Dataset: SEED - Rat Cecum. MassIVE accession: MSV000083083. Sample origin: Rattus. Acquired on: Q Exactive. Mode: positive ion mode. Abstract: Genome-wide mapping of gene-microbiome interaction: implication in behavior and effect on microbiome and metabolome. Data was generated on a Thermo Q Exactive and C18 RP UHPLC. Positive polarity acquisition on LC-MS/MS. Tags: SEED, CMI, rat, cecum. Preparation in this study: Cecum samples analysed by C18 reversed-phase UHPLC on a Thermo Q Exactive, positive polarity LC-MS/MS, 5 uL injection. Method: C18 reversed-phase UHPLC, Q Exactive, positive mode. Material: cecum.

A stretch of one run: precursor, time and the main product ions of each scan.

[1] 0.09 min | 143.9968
56.9653:11
65.0204:10
71.9524:12
83.9300:47
84.9376:17
84.9598:1000
97.0076:120
102.0126:19
102.9481:68
102.9703:142
103.9558:15
120.0235:457
120.9652:13
120.9808:53
121.0276:16
121.9661:121
122.0191:452
125.9645:12

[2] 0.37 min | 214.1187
55.0548:133
70.0654:289
72.0812:39
81.0337:35
82.0652:706
83.0491:32
84.0443:23
84.0807:125
86.0598:23
86.0964:35
87.0441:65
88.0760:26
95.0604:39
96.0444:36
98.0966:29
100.0757:68
101.0597:118
113.0825:55
114.0661:293
115.0503:108
116.0705:29
123.0914:102
125.0710:88
126.0914:33
127.0869:24
128.0817:94
140.0707:23
142.1230:72
153.1019:31
155.0814:32
168.0657:87
168.1138:23
195.1120:108
195.1246:103
196.1084:531
214.1205:1000

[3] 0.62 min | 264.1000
120.0092:54
139.8212:59
149.9765:62
164.0711:73
182.1289:1000
264.1005:421

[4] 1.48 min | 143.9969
56.9652:12
60.9582:10
60.9866:12
62.9295:19
78.9972:42
84.9599:1000
97.0077:156
102.0132:55
102.9704:180
103.9554:14
117.0697:41
120.0237:522
120.9810:45
121.0274:16
121.9665:117
122.0193:436
125.9864:15
139.0481:10

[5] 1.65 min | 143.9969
60.9581:10
60.9870:11
62.9295:20
78.9973:55
84.9598:1000
97.0077:131
102.0132:21
102.9481:11
102.9703:156
103.9554:17
120.0236:495
120.9811:57
121.0271:15
121.9662:118
122.0192:435
125.9865:13

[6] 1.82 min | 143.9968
56.9653:16
60.9582:10
60.9868:39
62.9294:16
78.9971:37
84.9598:1000
97.0077:173
102.0132:57
102.9702:200
103.9551:10
104.0086:13
120.0235:533
120.9655:13
120.9809:52
121.0267:13
121.9661:120
122.0192:452

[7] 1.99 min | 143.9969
56.9653:21
60.9868:22
62.9294:16
78.9972:50
84.9598:1000
97.0075:199
102.0130:48
102.9702:164
104.0087:20
104.8961:10
120.0235:616
120.9808:49
121.0270:15
121.9661:161
122.0191:560

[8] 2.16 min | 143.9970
56.9655:21
57.0165:11
60.9870:20
62.9295:30
71.9521:15
78.9973:76
84.9598:1000
85.9639:11
97.0076:214
102.0131:49
102.9701:193
103.9556:27
104.0090:15
120.0236:593
120.9803:46
121.0268:31
121.9661:257
122.0192:591
125.9863:15

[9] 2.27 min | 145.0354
62.9294:55
78.9975:12
84.9598:169
97.0076:99
102.9702:22
103.9557:41
104.0090:37
117.0703:11
118.0646:12
120.0234:12
121.9661:304
122.0192:1000
145.0351:19

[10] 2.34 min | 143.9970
56.9653:16
60.9581:19
60.9870:19
62.9295:47
64.9804:11
69.9382:10
71.0362:12
71.9522:17
78.9972:60
79.9958:11
84.9598:1000
97.0076:219
102.0130:25
102.9702:149
103.9556:14
116.0493:13
120.0236:674
120.9808:28
121.0273:12
121.9660:236
122.0192:662
137.1534:11
143.9966:18

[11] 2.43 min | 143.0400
60.9581:58
60.9870:20
78.9972:72
84.9598:557
85.9458:10
97.0076:253
97.9238:11
102.0131:99
102.1068:11
102.9702:104
120.0236:1000
120.9808:18

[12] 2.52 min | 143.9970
51.9235:11
52.0275:12
60.9581:17
60.9870:19
62.9294:86
72.0813:16
78.9972:61
84.9598:1000
97.0075:269
102.0127:35
102.9700:160
103.9557:35
117.0697:15
120.0235:692
120.9805:19
121.0272:22
121.9661:359
122.0191:706

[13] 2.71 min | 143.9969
56.9651:12
60.9581:26
60.9868:19
62.9295:72
71.9522:16
78.9972:75
84.9598:1000
97.0076:195
102.0130:78
102.9703:122
103.0544:21
103.9556:55
115.0534:17
117.0701:24
120.0236:781
120.9811:27
121.9661:504
122.0192:852
126.9984:14
128.0620:31

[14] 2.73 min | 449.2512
52.9742:26
70.0654:57
226.7951:31
431.2424:103
449.2520:1000

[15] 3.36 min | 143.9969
60.9581:39
60.9869:21
62.9294:130
65.0405:17
70.0128:18
78.9972:89
79.0180:118
84.9598:804
88.0098:15
88.0232:27
97.0075:304
102.0130:60
102.9704:139
103.0543:21
103.9555:108
104.0085:18
120.0235:835
120.9808:34
121.0269:24
121.9661:774
122.0192:1000

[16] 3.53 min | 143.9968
56.9653:12
60.9581:95
60.9869:17
62.9295:135
78.9972:84
79.0180:91
82.9785:13
84.9597:719
88.0233:27
97.0075:192
101.9839:12
102.0129:61
102.9700:136
103.0546:20
103.9555:128
104.0085:16
117.0690:13
120.0236:722
121.0271:25
121.9661:774
122.0191:1000

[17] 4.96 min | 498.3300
53.9153:63
194.2014:80
237.2743:94
498.3262:1000

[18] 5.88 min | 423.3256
81.0700:261
93.0698:91
95.0855:623
105.0699:150
107.0853:328
109.1013:430
119.0855:372
121.1009:418
123.1165:102
131.0855:100
133.1009:112
135.1168:151
145.1010:380
147.1167:344
149.1328:116
157.1014:88
159.1162:255
161.1330:268
163.1480:97
173.1321:367
175.1481:501
177.1638:156
187.1481:510
189.1643:439
193.1227:82
199.1485:88
201.1634:337
203.1800:286
213.1631:127
215.1798:117
217.1944:131
229.1945:86
233.1532:152
255.2093:87
377.3217:98
423.3226:1000

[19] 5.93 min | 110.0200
67.0546:61
69.0450:29
70.0654:11
72.9373:13
77.9989:104
81.0701:10
83.0605:11
86.0064:26
87.0041:1000
88.0045:11
90.9478:13
93.0448:12
96.0093:88

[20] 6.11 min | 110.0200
67.0546:99
69.0450:30
72.9374:32
77.9989:124
81.0699:38
86.0064:11
87.0041:1000
90.9476:30
96.0093:110

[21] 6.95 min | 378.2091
50.9221:25
54.0757:24
58.9863:28
193.0003:31
333.1516:62
335.1659:383
337.1824:1000
338.1851:128
353.1754:43
355.1927:410

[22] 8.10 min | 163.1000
71.9295:24
72.9374:183
90.9478:82
100.0243:27
104.9010:21
105.0335:44
113.9638:653
121.0762:23
122.0713:78
123.0791:31
131.9742:265
140.9721:40
163.0978:1000

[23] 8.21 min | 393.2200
51.9193:38
174.9364:55
307.1354:196
309.1495:291
311.1666:222
327.1596:56
329.1774:1000
330.1805:67
347.1872:303
348.1911:79
386.9858:49

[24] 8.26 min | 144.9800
62.9294:188
103.9556:112
121.9661:1000
122.9698:15
144.9821:47

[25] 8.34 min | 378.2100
241.0532:55
276.2921:50
333.1517:83
335.1663:577
336.1714:58
337.1823:1000
338.1832:115
355.1938:796

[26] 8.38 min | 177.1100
52.9602:43
53.0718:42
53.0745:50
91.0543:53
119.0493:129
136.0872:128
149.1078:52
153.9373:75
177.1138:1000

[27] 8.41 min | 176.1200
101.9083:56
112.8757:56
121.1016:75
134.0714:77
135.0444:89
135.9263:65
136.0994:66
141.1714:60
153.9370:112
176.1182:1000

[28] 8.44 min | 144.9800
62.9295:214
103.9556:134
121.9662:1000
144.9822:41

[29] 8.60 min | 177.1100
50.9160:306
58.0657:331
100.9543:393
119.0493:1000
135.0565:414
135.0925:592
135.9271:428
136.0879:448
153.9378:998

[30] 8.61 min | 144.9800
62.9295:219
103.9556:126
121.9662:1000
144.9822:44

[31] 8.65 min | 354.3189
61.0108:294
71.0858:109
75.0263:136
77.0056:256
79.0212:528
91.0572:75
93.0369:555
95.0160:1000
99.0625:64
107.0526:125
113.0793:68
115.8554:64
117.0729:500
131.0887:564
138.0429:63
147.0841:66
149.0989:63
308.8998:92
313.2916:302
331.3023:350

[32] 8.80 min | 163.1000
72.9374:138
81.0449:16
82.0653:19
90.9476:60
94.0655:14
104.1180:12
112.9668:16
113.9637:461
121.8521:13
122.0711:72
123.0794:64
123.0921:19
131.9744:179
135.0916:22
136.0867:22
140.0818:15
147.0919:20
163.0978:1000

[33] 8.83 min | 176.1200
92.0134:40
104.0676:44
107.0488:49
134.0711:46
135.0438:63
135.0914:87
135.9270:50
136.0873:69
136.0997:72
148.0869:78
150.9290:39
153.9365:105
159.0922:47
176.1179:1000

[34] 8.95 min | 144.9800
62.9295:197
103.9557:132
120.9653:12
121.9662:1000
144.9825:33

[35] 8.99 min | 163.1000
54.9697:12
71.9292:14
72.9374:140
90.9476:26
105.0334:30
113.9637:615
118.0652:12
121.0759:24
122.0711:93
123.0791:55
123.0915:28
131.9745:192
136.0865:19
140.0810:20
147.0916:19
163.0978:1000

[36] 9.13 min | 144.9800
62.9295:204
80.9399:11
103.9556:122
120.9650:16
121.9662:1000
131.9621:12
144.9822:48

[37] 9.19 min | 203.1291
72.9374:88
90.9476:24
113.9637:1000
131.9743:410
154.9904:112
163.0975:11

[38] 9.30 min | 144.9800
62.9295:197
103.9557:141
120.9650:21
121.9662:1000
122.9699:16
144.9826:32

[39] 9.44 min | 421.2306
57.0704:401
91.0539:49
253.0427:1000
254.0466:59
289.0669:56
309.1052:394
365.1663:171

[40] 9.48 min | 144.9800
62.9295:184
103.9557:121
120.9650:14
121.9662:1000
144.9821:39
